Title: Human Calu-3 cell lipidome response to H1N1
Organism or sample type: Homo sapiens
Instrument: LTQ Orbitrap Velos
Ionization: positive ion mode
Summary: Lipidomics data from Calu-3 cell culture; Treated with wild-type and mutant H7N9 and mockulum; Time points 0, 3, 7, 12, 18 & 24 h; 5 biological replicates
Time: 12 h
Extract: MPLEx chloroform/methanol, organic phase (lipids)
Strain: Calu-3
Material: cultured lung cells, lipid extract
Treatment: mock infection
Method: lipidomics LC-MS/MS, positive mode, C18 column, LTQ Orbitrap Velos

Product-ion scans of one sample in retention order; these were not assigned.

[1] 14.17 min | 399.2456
299.157	9
243.095	3
199.070	100
143.008	39
129.053	4
124.998	14
111.043	6
101.095	28
101.059	4
98.983	32

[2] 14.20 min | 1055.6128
859.962	21
547.227	100
432.224	27
421.101	23
411.182	21
361.664	23
357.206	20
195.829	20
168.807	20
127.841	22

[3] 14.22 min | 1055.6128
1044.648	9
1039.010	16
999.471	32
996.451	20
995.650	100
835.450	13
606.268	10
547.276	66
532.416	8
531.292	20

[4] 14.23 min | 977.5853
434.238	26
433.234	41
432.231	28
431.231	13
379.176	10
378.175	52
377.173	83
376.170	100
375.168	48
320.107	8

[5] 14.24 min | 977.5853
491.370	24
490.429	83
489.316	100
488.393	37
487.333	17
434.288	29
433.284	38
432.268	36
377.248	37
376.196	42

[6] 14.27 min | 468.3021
450.289	100
413.230	4
183.940	26

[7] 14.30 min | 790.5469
773.402	79
708.530	46
688.463	99
676.501	83
593.710	28
510.941	100
456.715	15
244.945	48
192.159	18

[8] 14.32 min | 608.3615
568.224	42
567.220	10
566.227	10
552.207	13
550.213	82
549.205	19
375.149	14
133.084	12
122.080	100
104.069	12

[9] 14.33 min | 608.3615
599.948	22
592.033	21
591.200	100
553.232	65
552.185	19
551.275	88
550.391	47
549.301	49
548.298	41
497.096	20

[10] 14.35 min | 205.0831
203.082	100
190.075	74
188.142	14
187.142	12
159.113	14
135.115	22
121.099	30
107.084	19
103.004	13
93.068	20

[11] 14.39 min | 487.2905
431.228	14
375.167	100
319.105	19

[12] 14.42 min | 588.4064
102.126	8
102.117	3
102.090	100
102.066	3
101.114	30
100.111	85

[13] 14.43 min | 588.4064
571.446	100
570.389	41
553.539	16
551.244	15
547.559	35
532.228	20
531.521	15
530.308	14
439.479	16
427.290	13

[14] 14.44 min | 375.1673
375.167	60
319.105	100
263.043	45

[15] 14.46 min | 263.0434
245.272	100
235.183	9
207.228	7
189.081	9
172.214	9
165.061	20

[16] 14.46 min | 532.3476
488.292	5
432.231	34
431.229	8
376.170	100
375.167	52
320.108	12
319.105	11

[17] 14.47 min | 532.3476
532.355	2
488.348	100
487.348	17
432.250	18
431.293	6

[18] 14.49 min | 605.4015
563.215	64
265.249	85
135.115	43
123.115	40
121.100	38
118.085	58
111.115	44
109.100	71
97.100	52
95.084	100

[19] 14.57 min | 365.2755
305.185	6
268.187	7
187.109	19
168.099	3
159.114	4
153.089	7
135.079	5
117.068	4
109.063	3
98.095	100

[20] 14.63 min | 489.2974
433.236	19
377.172	100
376.171	60
375.163	13
321.112	14
320.109	15
319.099	5
224.016	4
144.909	3
120.968	3

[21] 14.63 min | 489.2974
434.155	2
433.250	100
432.253	30
431.211	3
377.179	10
376.167	6

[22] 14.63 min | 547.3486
525.302	18
516.515	17
431.225	24
402.812	16
396.788	17
375.153	100
319.099	27
263.220	19
221.204	18
122.068	21

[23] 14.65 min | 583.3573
566.507	6
565.573	7
547.292	6
527.294	23
525.318	100
487.451	13
473.251	20
443.671	5
437.203	7
425.207	4

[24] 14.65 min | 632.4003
585.846	5
572.188	8
532.262	6
429.191	5
289.215	7
248.903	5
146.115	63
133.084	15
128.105	100
95.084	5

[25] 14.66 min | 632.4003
615.460	49
614.456	42
577.498	32
574.573	44
573.359	26
572.355	100
469.430	32
372.413	26
323.281	32
294.342	53

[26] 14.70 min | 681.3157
677.437	6
649.301	21
626.233	14
624.523	65
622.252	25
557.731	34
489.263	16
194.888	100

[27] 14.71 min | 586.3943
586.397	48
569.430	100
568.406	11
551.393	28
545.271	44
527.329	18
526.273	60
525.359	25
487.417	70
441.362	10

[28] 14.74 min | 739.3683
683.451	29
679.211	33
608.939	44
591.439	100
487.432	53
457.259	30
439.208	29
413.281	37
289.227	26
240.169	36

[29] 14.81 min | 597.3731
567.306	100
544.879	27
542.182	24
541.189	92
509.061	26
491.125	32
337.242	31
336.263	27
313.096	62
227.036	23

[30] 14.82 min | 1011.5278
1011.519	100
956.459	8
955.458	15
900.386	1
899.385	2
784.065	1
509.269	2
379.113	1
375.170	1
372.184	1

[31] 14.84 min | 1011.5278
994.654	6
993.657	3
992.986	3
991.995	2
956.533	43
955.590	100
899.644	9
864.620	2
830.556	2
738.203	3

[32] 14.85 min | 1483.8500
1298.501	18
1015.554	100
1014.557	64
1013.532	12
997.546	82
996.543	57
959.489	19
958.495	12
941.480	23
940.479	18

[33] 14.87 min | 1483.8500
1427.938	33
1427.088	52
1423.568	4
1200.641	6
1015.648	4
997.718	62
996.725	100
995.844	53
941.659	19
940.627	7

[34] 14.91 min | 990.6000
990.587	100
973.810	69
959.256	65
956.352	50
930.797	40
693.335	35
687.474	72
650.501	48
504.393	46
375.229	41

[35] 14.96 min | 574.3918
504.316	6
487.285	9
431.230	38
425.746	4
382.403	4
375.166	100
319.104	7
244.968	4
214.017	4
131.921	4

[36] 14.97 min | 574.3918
565.535	7
557.363	5
556.464	23
539.439	6
530.386	6
516.401	3
487.396	100
431.172	13
389.318	6
220.133	4

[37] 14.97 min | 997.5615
959.490	12
941.487	9
689.379	5
607.150	4
511.278	59
510.275	100
509.271	56
476.359	4
429.954	4
106.876	5

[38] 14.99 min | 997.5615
942.496	3
941.606	7
940.587	11
511.300	64
510.295	100
509.300	64

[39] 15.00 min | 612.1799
595.149	16
556.161	21
539.090	32
357.062	43
356.065	21
355.064	19
279.110	100
271.200	23
223.048	53
149.043	19

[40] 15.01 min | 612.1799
596.264	13
595.243	100
594.595	27
556.324	33
555.462	21
553.321	75
525.187	20
463.282	23
457.436	14
356.116	28

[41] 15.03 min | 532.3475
532.346	6
487.289	31
431.228	83
375.166	100
319.104	4

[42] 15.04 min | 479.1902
447.377	16
424.201	8
423.128	100
367.183	10

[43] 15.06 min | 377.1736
377.173	66
321.111	100
320.108	35
319.104	3
265.049	41
264.046	29
263.043	7

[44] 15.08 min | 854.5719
291.227	42
247.202	100
177.109	9
165.088	13
163.109	11
149.094	14
147.078	28
135.078	12
133.084	87
121.063	35

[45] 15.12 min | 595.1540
566.241	7
565.244	48
539.129	100
509.071	12
483.005	16
389.055	10
335.193	40
279.178	18
271.223	9
215.080	6

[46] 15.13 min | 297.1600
297.160	12
219.114	42
205.098	56
193.099	45
181.099	29
167.083	12
141.068	4
129.068	15
105.069	4
91.053	100

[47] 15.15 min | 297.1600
279.264	2
219.197	100
205.142	18
181.085	19
167.938	4
167.075	5
141.062	5

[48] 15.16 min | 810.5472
291.228	67
247.202	58
207.995	17
177.110	17
165.089	14
149.094	8
147.078	16
133.084	100
131.068	10
121.063	16

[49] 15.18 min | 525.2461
469.110	10
413.049	7
340.288	6
337.018	100
315.073	3
307.104	7
251.043	8
163.013	4
161.129	3
147.115	23

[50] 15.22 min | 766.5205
291.228	71
273.217	7
247.202	64
177.109	16
165.089	18
149.094	10
147.078	18
133.084	100
131.068	10
121.063	20

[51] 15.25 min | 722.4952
291.228	67
247.202	51
209.114	7
177.110	20
165.089	17
149.094	7
147.078	14
133.084	100
131.068	8
121.063	17

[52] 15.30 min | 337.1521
337.151	100
319.257	3
276.138	2
163.073	2
145.062	3
123.115	2
109.100	3
109.075	2
107.048	2
105.032	2

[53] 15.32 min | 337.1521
322.321	30
319.311	100
310.280	40
291.126	32
281.243	45
276.975	33
263.298	74
258.187	52
257.036	53
233.190	30

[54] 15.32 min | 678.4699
291.228	73
273.217	8
247.202	52
209.114	8
177.110	23
165.089	21
147.078	15
133.084	100
131.068	8
121.063	18

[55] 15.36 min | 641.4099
632.785	36
624.515	42
623.300	100
606.297	41
585.290	88
581.173	60
567.347	23
556.232	26
545.552	48
435.244	20

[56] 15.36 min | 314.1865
296.146	8
218.100	7
210.096	23
209.093	13
194.101	18
193.099	11
106.035	46
105.032	100
92.056	10
91.053	28

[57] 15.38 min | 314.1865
297.197	100
296.215	77
286.317	16
236.136	44
219.110	61
210.046	44
194.112	27
123.140	18
106.111	20
105.018	52

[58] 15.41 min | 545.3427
543.118	14
528.581	47
527.333	100
526.213	22
509.674	15
487.427	12
485.262	15
479.031	15
391.300	13
339.205	17

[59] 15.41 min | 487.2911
431.228	14
375.167	100
319.105	20

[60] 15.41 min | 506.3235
489.297	54
470.887	4
461.203	3
433.235	100
432.232	32
377.173	75
376.170	55
375.165	15
329.721	4
230.857	3

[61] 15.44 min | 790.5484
773.637	9
772.773	6
755.603	10
731.250	3
730.176	3
702.841	3
606.901	4
605.713	100
531.314	4
326.315	2

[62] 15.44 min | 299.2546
282.140	20
221.120	26
220.117	19
207.105	44
206.101	42
195.105	25
194.101	36
182.102	19
92.056	91
91.053	100

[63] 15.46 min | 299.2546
281.306	16
253.161	12
240.959	10
221.110	100
220.163	85
219.054	31
207.213	10
205.056	12
199.006	28
183.088	19

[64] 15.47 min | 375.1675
375.167	58
319.105	100
263.043	46

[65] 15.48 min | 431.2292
375.167	100
319.105	59
263.043	9
210.948	3
208.950	7
98.983	29

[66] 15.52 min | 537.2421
528.437	27
520.186	100
519.108	23
504.108	23
479.199	26
365.400	17
327.205	16
313.339	64
291.251	20
281.066	13

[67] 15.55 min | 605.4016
267.266	49
265.249	91
149.130	29
135.115	36
123.115	31
121.099	39
111.116	40
109.100	73
97.100	66
95.084	100

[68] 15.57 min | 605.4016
587.455	4
547.363	100
546.355	14
545.256	6
509.463	5
488.557	2
265.233	4

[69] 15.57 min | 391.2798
335.040	38
241.059	5
179.044	33
175.013	5
167.032	3
161.034	100
149.021	47
147.018	5

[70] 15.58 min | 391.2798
335.986	2
335.035	100
241.118	3
160.989	17

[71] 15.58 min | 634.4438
291.228	77
247.202	49
209.114	11
191.104	7
177.109	24
165.089	25
147.078	13
133.084	100
131.068	7
121.063	20

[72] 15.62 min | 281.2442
264.198	9
263.182	100
246.219	9
245.277	58
221.238	12
183.172	9
181.120	14
165.217	9
157.065	8
155.129	17

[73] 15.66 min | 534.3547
517.492	2
516.589	3
489.359	100
488.499	20
433.248	16
432.206	7

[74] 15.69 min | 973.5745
487.289	7
431.228	40
375.166	100
319.104	11

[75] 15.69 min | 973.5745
487.298	100
431.226	47
375.177	52
319.101	10
263.012	4

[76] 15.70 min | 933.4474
487.292	4
447.163	80
431.228	31
391.102	89
375.167	100
335.041	41
319.104	11
259.009	21
179.044	15
161.034	44

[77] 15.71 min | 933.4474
915.655	6
846.406	3
487.256	46
447.155	100
431.150	12
391.149	26
375.202	7
335.015	5

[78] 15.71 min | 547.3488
424.352	3
375.166	7
248.206	6
224.160	3
160.986	4
133.083	5
112.859	3
101.114	29
100.111	100
90.063	3

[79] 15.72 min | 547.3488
531.326	13
530.445	100
529.437	23
528.687	7
491.189	10
487.212	58
460.270	7
432.286	7
431.340	7
208.010	11

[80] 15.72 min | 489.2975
489.302	2
433.235	30
432.231	9
377.173	100
376.170	59
375.164	10
321.110	8
320.109	8
319.106	3

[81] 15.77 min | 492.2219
477.228	20
474.359	12
447.311	100
445.912	11
436.286	18
391.438	7
380.167	23
310.357	3

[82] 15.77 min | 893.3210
678.046	5
531.256	10
483.662	5
447.163	79
391.102	100
335.038	56
259.009	27
179.045	14
161.034	52
147.016	5

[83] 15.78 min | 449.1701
449.170	18
337.044	27
261.013	32
260.012	23
259.009	25
180.047	20
179.044	29
163.038	35
162.037	54
161.034	100

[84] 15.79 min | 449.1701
413.405	2
393.185	100
392.194	35
337.180	5
296.314	3
261.028	10
260.062	3
259.099	5

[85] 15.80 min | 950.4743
933.487	56
932.692	55
931.480	48
925.705	71
918.193	53
835.452	57
488.449	100
487.587	75
432.191	98
376.162	66

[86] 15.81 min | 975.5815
488.293	7
487.291	4
433.234	19
432.232	40
431.227	32
377.173	32
376.170	98
375.167	100
320.108	9
319.105	13

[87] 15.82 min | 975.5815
489.343	62
488.350	100
487.385	61
433.254	19
432.267	46
431.258	35
377.175	17
376.200	49
375.193	46
319.104	9

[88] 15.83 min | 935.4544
489.375	31
488.372	34
487.348	23
449.149	58
448.149	100
447.151	79
432.247	16
392.079	28
391.105	26
376.157	18

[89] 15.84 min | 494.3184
476.502	100
439.213	50
224.248	29

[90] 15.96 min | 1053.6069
1013.626	35
1004.565	84
941.579	38
654.506	95
585.367	100
584.100	39

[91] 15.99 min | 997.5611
959.503	10
569.218	24
551.209	59
550.212	7
511.277	60
511.081	9
510.274	100
509.271	56
432.223	8
431.214	5

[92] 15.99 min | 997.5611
941.574	100
940.615	99
886.565	10
552.289	7
551.276	50
550.315	14
549.575	12
511.336	61
510.291	94
509.444	29

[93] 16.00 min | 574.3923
489.276	7
433.671	6
431.228	42
416.187	6
375.165	100
374.144	8
368.443	7
212.068	7
128.105	22
128.058	6

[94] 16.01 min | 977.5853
434.235	16
433.233	39
432.233	24
431.223	19
378.175	37
377.173	75
376.171	100
375.168	44
320.103	13
319.100	9

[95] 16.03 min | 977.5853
491.410	33
490.409	72
489.342	100
488.250	66
433.217	52
432.254	32
378.131	24
377.145	46
376.161	39
375.212	25

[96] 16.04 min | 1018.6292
609.747	6
591.197	6
590.203	7
589.197	7
573.192	20
572.197	13
571.196	11
532.257	100
531.253	83
375.149	7

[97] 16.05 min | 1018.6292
1018.634	100
1001.762	4
1000.041	1
961.626	3
748.583	2
573.365	5
572.324	7
571.230	5
532.245	34
531.272	41

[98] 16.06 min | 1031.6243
976.432	45
975.428	100
920.370	12
919.371	37
872.851	6
800.738	6
727.946	6
375.144	8
306.203	6
291.170	7

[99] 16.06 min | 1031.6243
1031.620	28
1015.053	2
1013.708	4
988.526	3
976.477	25
975.507	100
974.494	45
973.542	3
919.454	7
529.235	5

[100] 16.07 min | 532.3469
532.346	6
487.289	32
431.228	85
375.166	100
319.104	4
